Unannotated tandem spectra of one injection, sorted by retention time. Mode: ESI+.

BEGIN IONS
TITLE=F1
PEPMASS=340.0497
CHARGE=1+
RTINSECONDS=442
125.017 3
127.013 4
138.995 7
140.992 8
168.021 13
170.018 17
227.049 21
228.053 7
229.047 29
230.050 5
263.021 6
263.989 3
264.015 67
265.019 12
266.017 14
281.032 11
281.982 3
282.026 100
283.029 19
284.023 28
285.025 3
340.052 5
END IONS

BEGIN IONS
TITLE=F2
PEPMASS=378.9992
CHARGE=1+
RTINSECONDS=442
125.017 7
138.996 13
168.021 29
170.018 8
227.049 47
228.054 6
229.046 14
262.018 59
263.022 10
264.015 52
265.019 5
279.986 4
279.999 5
280.029 100
281.032 21
281.983 4
282.026 94
283.034 8
337.050 33
338.053 7
339.047 34
340.057 4
END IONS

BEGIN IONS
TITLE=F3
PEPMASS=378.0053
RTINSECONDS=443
125.017 3
138.996 8
140.028 2
168.021 16
170.018 3
227.049 18
228.056 2
229.046 4
261.993 3
262.018 49
263.022 8
264.015 23
279.985 3
280.000 5
280.029 100
281.032 18
281.997 2
282.026 47
320.023 3
337.050 36
338.054 8
339.048 20
END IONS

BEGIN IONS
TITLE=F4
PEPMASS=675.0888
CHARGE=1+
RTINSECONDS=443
125.017 5
138.997 8
168.021 19
170.020 4
227.049 23
228.057 5
229.051 6
262.018 51
263.022 11
264.015 36
265.023 4
279.985 4
280.029 100
281.032 20
281.982 4
282.026 74
283.030 9
284.028 5
337.050 47
338.053 12
339.048 36
340.050 5
END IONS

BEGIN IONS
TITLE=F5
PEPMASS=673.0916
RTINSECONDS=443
138.994 4
168.021 9
227.049 14
262.018 41
263.022 5
264.015 9
279.986 3
279.999 5
280.029 100
281.032 11
282.026 22
320.024 3
337.011 2
337.050 52
338.053 7
339.047 12
END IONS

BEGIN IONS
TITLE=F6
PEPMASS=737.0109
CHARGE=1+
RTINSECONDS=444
72.891 2
90.978 3
107.008 3
138.996 3
143.042 3
278.018 4
280.013 4
290.017 11
357.945 28
359.956 24
361.960 27
387.421 3
398.972 86
399.983 18
400.970 100
401.977 8
402.974 13
440.004 4
442.006 4
END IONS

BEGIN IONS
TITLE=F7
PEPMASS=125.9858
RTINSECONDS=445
58.066 2
81.071 2
84.961 14
112.951 2
124.041 3
124.078 14
124.087 100
END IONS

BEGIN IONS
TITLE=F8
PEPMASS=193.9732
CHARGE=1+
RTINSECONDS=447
59.050 5
68.983 4
82.015 9
86.994 12
88.991 5
89.060 12
100.025 23
101.027 5
102.022 9
105.004 14
106.006 4
110.009 12
112.007 6
113.965 4
118.035 7
128.019 100
129.022 29
130.017 38
146.030 23
147.031 6
148.029 9
151.036 8
END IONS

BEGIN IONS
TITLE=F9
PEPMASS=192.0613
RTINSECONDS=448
59.050 3
68.983 3
82.014 6
86.994 7
100.025 16
105.003 8
110.010 13
118.036 5
128.019 100
129.022 17
130.018 11
146.030 22
147.031 4
148.027 2
151.035 9
166.981 2
END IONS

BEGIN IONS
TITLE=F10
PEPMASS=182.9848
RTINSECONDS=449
72.939 4
84.960 100
90.949 4
92.116 2
97.970 3
98.979 4
98.986 29
100.113 2
102.971 17
113.108 2
113.964 55
120.982 5
125.988 9
127.017 10
131.974 22
139.124 3
141.960 10
143.997 14
159.971 15
160.972 2
162.009 3
171.920 2
END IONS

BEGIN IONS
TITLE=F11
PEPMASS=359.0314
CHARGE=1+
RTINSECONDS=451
52.942 5
62.895 5
68.885 7
90.978 11
137.067 7
159.883 7
285.021 7
359.032 100
END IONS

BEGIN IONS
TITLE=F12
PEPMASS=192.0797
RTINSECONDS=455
59.050 3
68.983 3
82.014 6
86.993 8
100.025 15
102.022 2
105.004 7
110.009 13
111.010 2
118.035 4
128.019 100
129.020 18
130.017 12
146.030 20
147.031 3
151.035 7
165.070 3
192.081 45
END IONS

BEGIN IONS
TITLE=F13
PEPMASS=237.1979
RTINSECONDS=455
192.081 18
193.086 5
194.096 100
195.100 18
220.075 2
END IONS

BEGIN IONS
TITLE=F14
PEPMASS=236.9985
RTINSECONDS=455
192.081 19
193.086 4
194.096 100
195.100 19
220.075 2
END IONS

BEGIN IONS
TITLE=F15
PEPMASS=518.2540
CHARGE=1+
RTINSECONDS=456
58.067 2
192.083 4
193.033 2
194.099 27
237.079 7
237.102 100
238.109 14
279.119 2
END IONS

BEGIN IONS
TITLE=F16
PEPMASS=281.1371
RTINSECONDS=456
192.080 10
194.096 61
195.099 7
237.102 100
238.105 14
END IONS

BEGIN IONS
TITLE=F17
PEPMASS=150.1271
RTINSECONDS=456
68.983 6
82.014 13
86.993 14
89.060 24
100.025 44
105.005 21
110.010 7
118.035 14
123.015 5
128.019 100
129.021 9
134.062 5
146.030 24
148.114 4
150.128 85
END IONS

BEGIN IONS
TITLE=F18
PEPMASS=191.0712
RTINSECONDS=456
68.983 3
82.014 5
86.993 7
100.025 13
105.004 7
110.009 12
118.035 4
128.019 100
129.020 9
146.030 21
151.035 8
165.070 2
191.073 3
END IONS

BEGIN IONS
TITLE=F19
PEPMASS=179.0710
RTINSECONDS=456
56.966 100
59.050 2
73.030 2
88.023 2
89.061 2
92.116 3
97.992 44
113.965 4
116.004 28
END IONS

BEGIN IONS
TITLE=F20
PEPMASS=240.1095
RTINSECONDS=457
192.081 2
193.084 19
194.097 13
195.100 100
196.103 18
221.079 2
238.105 63
END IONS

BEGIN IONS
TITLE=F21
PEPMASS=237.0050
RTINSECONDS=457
192.081 21
193.085 4
194.096 100
195.100 18
220.075 3
END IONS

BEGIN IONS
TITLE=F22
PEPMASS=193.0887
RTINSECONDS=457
59.050 3
68.983 5
82.015 7
86.994 8
100.025 12
105.004 5
110.009 17
112.007 3
128.019 100
129.022 19
130.018 20
146.030 22
147.032 7
151.038 6
193.087 10
END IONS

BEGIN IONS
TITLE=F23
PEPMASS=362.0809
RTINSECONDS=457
84.961 28
90.977 51
158.966 10
226.954 14
268.069 8
293.065 28
311.073 15
321.055 100
322.062 10
339.064 51
END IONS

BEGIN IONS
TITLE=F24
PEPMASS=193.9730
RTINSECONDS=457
59.050 4
68.983 2
82.015 9
84.013 3
86.994 12
89.061 14
92.117 3
100.025 18
102.023 7
105.004 8
110.010 22
111.010 4
112.008 8
118.036 3
128.019 100
129.022 27
130.017 39
146.030 21
147.032 4
148.029 10
151.037 4
192.083 26
END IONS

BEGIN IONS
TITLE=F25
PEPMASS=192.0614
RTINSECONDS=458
59.050 3
68.984 3
82.014 5
86.993 6
100.025 15
105.004 8
110.009 12
118.035 4
128.019 100
129.020 15
130.017 11
146.030 23
147.033 3
148.027 3
151.035 9
152.036 2
END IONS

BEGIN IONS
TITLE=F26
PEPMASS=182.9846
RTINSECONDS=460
56.966 3
72.082 3
72.938 4
84.960 100
92.119 2
98.985 21
102.971 19
113.109 3
113.964 53
117.981 2
120.982 4
123.082 4
125.062 3
125.987 8
127.017 9
131.974 26
139.125 3
141.960 8
143.997 22
159.971 18
159.985 2
162.009 3
END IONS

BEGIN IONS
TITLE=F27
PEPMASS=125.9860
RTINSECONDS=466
58.066 3
81.071 3
82.067 2
83.061 4
84.961 16
92.119 3
124.041 3
124.087 100
END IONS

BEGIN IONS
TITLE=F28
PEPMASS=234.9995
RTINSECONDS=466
101.061 2
152.947 17
170.957 24
192.081 18
194.096 100
END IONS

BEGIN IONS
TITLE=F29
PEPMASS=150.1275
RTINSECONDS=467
68.983 4
82.015 10
86.994 13
89.060 32
100.025 38
105.004 20
110.009 10
118.035 16
123.015 2
123.965 4
124.969 2
128.019 93
129.022 8
134.060 9
135.106 2
146.030 23
148.114 2
150.128 100
END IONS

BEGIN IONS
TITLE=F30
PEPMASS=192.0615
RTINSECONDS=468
59.050 3
68.984 3
82.014 5
86.994 7
100.025 16
101.027 2
102.022 2
105.004 7
110.009 13
118.035 5
128.019 100
129.022 17
130.018 13
146.030 27
147.031 4
148.029 3
151.035 9
166.982 3
END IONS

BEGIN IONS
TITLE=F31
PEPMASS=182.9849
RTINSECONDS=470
72.082 3
72.938 4
84.960 100
90.949 4
92.115 3
98.984 24
102.972 12
107.087 3
112.968 2
113.108 4
113.964 52
120.982 3
123.081 4
125.988 13
127.017 5
131.974 20
139.124 3
141.960 12
143.997 24
155.047 2
159.971 10
162.009 4
END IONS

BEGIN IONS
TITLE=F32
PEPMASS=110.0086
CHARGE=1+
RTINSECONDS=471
69.046 28
70.066 100
84.046 17
108.082 67
END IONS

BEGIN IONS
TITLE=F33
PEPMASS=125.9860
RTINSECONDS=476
58.066 3
81.071 3
84.961 13
109.077 3
124.078 13
124.089 100
END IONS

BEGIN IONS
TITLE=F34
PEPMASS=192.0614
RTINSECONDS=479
59.050 3
68.984 3
82.014 5
86.994 7
100.025 15
101.027 2
105.005 7
110.010 12
118.035 5
128.019 100
129.022 15
130.018 11
146.030 22
147.031 4
148.029 3
151.035 8
166.982 2
END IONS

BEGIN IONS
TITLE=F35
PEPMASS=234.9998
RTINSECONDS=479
51.047 2
59.083 3
101.061 6
124.843 3
125.043 3
148.010 3
152.949 25
170.958 45
172.979 4
192.084 14
193.132 4
194.097 100
217.109 4
END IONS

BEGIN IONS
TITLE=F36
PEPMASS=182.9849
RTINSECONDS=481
56.943 2
56.966 3
60.959 2
72.082 3
72.938 5
84.960 100
90.949 3
98.985 23
102.970 18
113.109 4
113.964 61
120.982 3
123.081 3
124.085 2
125.988 11
127.017 4
131.976 26
141.960 9
143.999 24
159.971 12
162.009 3
165.031 2
END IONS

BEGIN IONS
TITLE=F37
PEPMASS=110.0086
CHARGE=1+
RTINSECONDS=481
69.046 23
70.066 99
92.118 23
108.082 100
END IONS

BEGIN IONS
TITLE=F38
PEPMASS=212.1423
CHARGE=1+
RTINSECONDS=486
55.055 2
84.960 76
86.956 3
86.965 3
87.957 4
88.077 14
88.953 100
89.061 3
93.071 3
95.087 3
95.941 3
102.972 11
106.963 19
125.988 12
129.981 11
143.997 19
147.992 26
162.008 4
194.078 4
195.124 3
195.140 3
212.143 78
END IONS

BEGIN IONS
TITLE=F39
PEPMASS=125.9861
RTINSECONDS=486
58.066 3
63.071 3
81.071 3
83.062 4
84.961 13
124.078 15
124.087 100
END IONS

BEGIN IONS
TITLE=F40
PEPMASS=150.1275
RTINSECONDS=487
68.984 6
82.015 10
86.994 15
89.060 28
100.025 41
101.026 5
105.004 24
110.010 12
118.035 17
123.015 2
123.042 2
124.970 2
128.019 94
129.022 11
134.060 12
135.106 2
146.030 21
148.114 6
150.128 100
END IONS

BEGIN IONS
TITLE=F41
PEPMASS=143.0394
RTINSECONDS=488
59.061 2
62.930 14
70.013 3
79.019 12
88.024 10
100.113 3
103.957 8
121.966 100
END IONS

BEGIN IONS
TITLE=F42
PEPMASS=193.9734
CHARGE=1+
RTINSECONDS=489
59.050 5
68.983 4
82.015 7
84.013 4
86.993 11
87.995 4
88.992 4
89.061 9
100.025 25
101.027 6
102.022 8
105.004 13
107.001 6
110.010 12
118.035 8
128.019 100
129.022 26
130.018 35
146.030 22
147.033 7
148.027 9
151.036 7
END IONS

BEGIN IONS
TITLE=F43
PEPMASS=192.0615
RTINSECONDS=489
59.050 4
68.983 3
82.014 5
86.994 7
100.025 17
101.027 2
105.004 9
110.010 12
111.011 2
118.035 6
128.019 100
129.022 17
130.018 11
146.030 24
147.033 3
148.029 2
151.035 8
END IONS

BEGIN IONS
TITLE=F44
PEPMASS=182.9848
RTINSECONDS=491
56.944 3
56.966 4
60.959 2
72.078 2
72.082 4
72.938 3
84.960 100
90.949 2
95.087 4
97.970 3
98.985 26
102.971 20
113.108 4
113.964 49
120.982 5
125.061 3
125.988 11
127.017 3
131.975 20
141.960 5
143.997 26
159.969 16
END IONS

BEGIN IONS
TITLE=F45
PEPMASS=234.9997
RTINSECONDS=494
101.061 6
112.049 3
121.069 3
152.947 34
170.958 61
172.980 4
192.083 5
193.975 5
194.096 100
217.109 8
END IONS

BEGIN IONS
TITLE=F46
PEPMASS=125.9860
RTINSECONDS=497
58.066 3
79.056 2
81.071 3
84.961 10
92.118 3
102.971 3
106.066 2
109.077 3
124.078 13
124.087 100
END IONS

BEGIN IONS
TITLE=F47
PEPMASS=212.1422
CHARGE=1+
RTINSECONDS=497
57.071 3
60.959 3
84.960 60
86.957 10
86.965 4
87.957 3
88.076 17
88.953 100
94.963 2
95.087 3
97.066 3
102.971 10
106.965 14
125.987 9
129.981 12
135.118 2
143.997 18
147.990 27
171.151 3
212.143 82
END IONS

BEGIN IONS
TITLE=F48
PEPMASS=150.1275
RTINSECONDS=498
68.983 5
82.015 9
86.994 13
89.060 27
100.025 35
105.004 20
110.010 10
118.035 13
123.015 2
123.042 2
123.966 2
128.019 83
129.022 6
134.062 8
135.106 2
146.030 22
147.033 2
148.113 3
150.128 100
END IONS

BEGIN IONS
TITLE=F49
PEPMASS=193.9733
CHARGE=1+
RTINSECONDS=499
59.050 4
68.984 5
82.014 7
86.993 13
89.060 11
100.025 28
101.026 6
102.022 8
105.004 14
107.002 5
110.009 12
112.008 4
118.035 7
120.034 4
128.019 100
129.020 30
130.017 40
146.030 22
147.033 4
148.029 9
151.035 10
152.038 4
END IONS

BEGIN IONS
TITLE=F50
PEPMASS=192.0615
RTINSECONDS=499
59.050 3
68.984 2
82.014 5
86.994 8
100.025 14
105.004 7
110.010 10
118.035 5
128.019 100
129.022 16
130.018 12
146.030 22
147.033 3
148.029 2
151.035 9
166.984 2
END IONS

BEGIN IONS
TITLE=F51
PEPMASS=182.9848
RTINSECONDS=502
60.946 2
60.959 3
72.082 4
72.938 4
84.960 100
98.984 21
102.972 15
113.109 4
113.964 56
116.974 3
125.988 12
127.017 12
131.974 22
139.125 3
141.960 13
143.997 23
155.048 3
159.971 16
END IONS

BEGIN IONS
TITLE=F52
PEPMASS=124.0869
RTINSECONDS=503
56.966 6
70.014 2
79.018 17
83.061 3
84.961 3
88.024 17
122.097 74
124.087 100
END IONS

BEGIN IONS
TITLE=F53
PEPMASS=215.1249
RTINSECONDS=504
84.961 27
86.019 5
88.077 7
92.951 14
102.972 7
111.045 8
121.054 5
143.999 8
155.072 6
163.114 5
181.124 11
213.148 11
215.126 100
END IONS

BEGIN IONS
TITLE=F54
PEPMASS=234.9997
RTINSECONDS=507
74.976 4
101.061 6
152.949 34
164.805 4
170.958 62
188.971 6
192.083 20
194.096 100
217.109 8
END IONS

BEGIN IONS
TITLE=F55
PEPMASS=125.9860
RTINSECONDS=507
58.066 2
63.946 2
81.071 4
84.961 10
102.971 3
124.041 4
124.087 100
END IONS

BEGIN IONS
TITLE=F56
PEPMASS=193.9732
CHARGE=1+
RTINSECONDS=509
59.050 5
68.983 6
82.014 7
86.993 11
88.992 4
89.060 11
100.025 24
101.027 5
102.022 6
105.004 15
106.006 4
107.002 4
110.009 10
112.008 4
118.035 6
128.019 100
129.022 30
130.017 40
146.030 23
147.033 6
148.029 8
151.035 9
END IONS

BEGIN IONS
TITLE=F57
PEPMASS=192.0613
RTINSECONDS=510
59.050 4
68.984 3
82.014 6
86.994 8
100.025 16
101.027 2
105.004 8
110.009 13
118.035 5
128.019 100
129.022 16
130.018 12
146.030 22
147.033 3
148.029 3
151.035 8
152.038 2
END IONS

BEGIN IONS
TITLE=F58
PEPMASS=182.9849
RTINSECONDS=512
58.081 2
72.082 4
72.938 4
84.960 100
97.970 3
98.985 22
99.046 3
100.113 3
102.972 14
113.108 8
113.965 44
117.982 3
120.982 4
123.082 4
125.987 5
127.017 11
131.975 19
139.125 4
141.960 5
143.997 18
155.049 3
159.971 9
END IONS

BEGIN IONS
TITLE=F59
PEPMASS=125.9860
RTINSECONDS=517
81.071 3
83.062 4
84.961 13
102.972 3
124.040 3
124.087 100
END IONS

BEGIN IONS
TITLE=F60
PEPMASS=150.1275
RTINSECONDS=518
68.983 4
82.014 8
86.994 12
89.060 28
100.025 34
101.027 2
105.004 20
110.010 9
118.035 14
123.015 4
123.966 2
124.969 2
128.019 77
129.022 8
134.060 9
135.106 4
146.030 22
147.032 2
148.114 5
150.128 100
END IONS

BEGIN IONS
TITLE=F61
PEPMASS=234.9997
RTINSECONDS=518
101.061 7
152.947 50
162.834 5
165.993 5
170.960 71
172.978 6
192.038 6
192.083 25
194.097 100
200.806 6
217.109 9
END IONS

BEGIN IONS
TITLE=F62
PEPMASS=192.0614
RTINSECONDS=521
59.050 3
68.984 3
82.014 5
86.994 8
100.025 16
101.027 2
105.004 7
110.009 13
118.035 5
128.019 100
129.022 15
130.018 11
146.030 24
147.033 3
148.029 2
151.035 8
166.981 2
END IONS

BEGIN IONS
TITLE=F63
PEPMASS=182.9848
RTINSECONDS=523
56.944 3
56.966 3
72.082 5
72.939 3
82.060 2
84.960 100
90.949 3
98.986 21
102.972 20
113.109 3
113.964 39
120.982 3
123.081 3
125.988 10
127.017 14
131.976 13
141.960 4
143.997 20
155.049 4
159.971 8
162.008 4
172.841 2
END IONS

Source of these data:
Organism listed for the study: Law enforcement seizures, Powder
Preparation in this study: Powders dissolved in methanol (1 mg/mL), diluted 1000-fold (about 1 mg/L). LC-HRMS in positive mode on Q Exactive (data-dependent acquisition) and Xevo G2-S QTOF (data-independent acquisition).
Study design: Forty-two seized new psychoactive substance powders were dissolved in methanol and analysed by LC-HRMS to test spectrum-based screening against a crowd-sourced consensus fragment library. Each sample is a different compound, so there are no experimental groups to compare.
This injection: material: seized new psychoactive substance powder dissolved in methanol; extract: methanol
Project: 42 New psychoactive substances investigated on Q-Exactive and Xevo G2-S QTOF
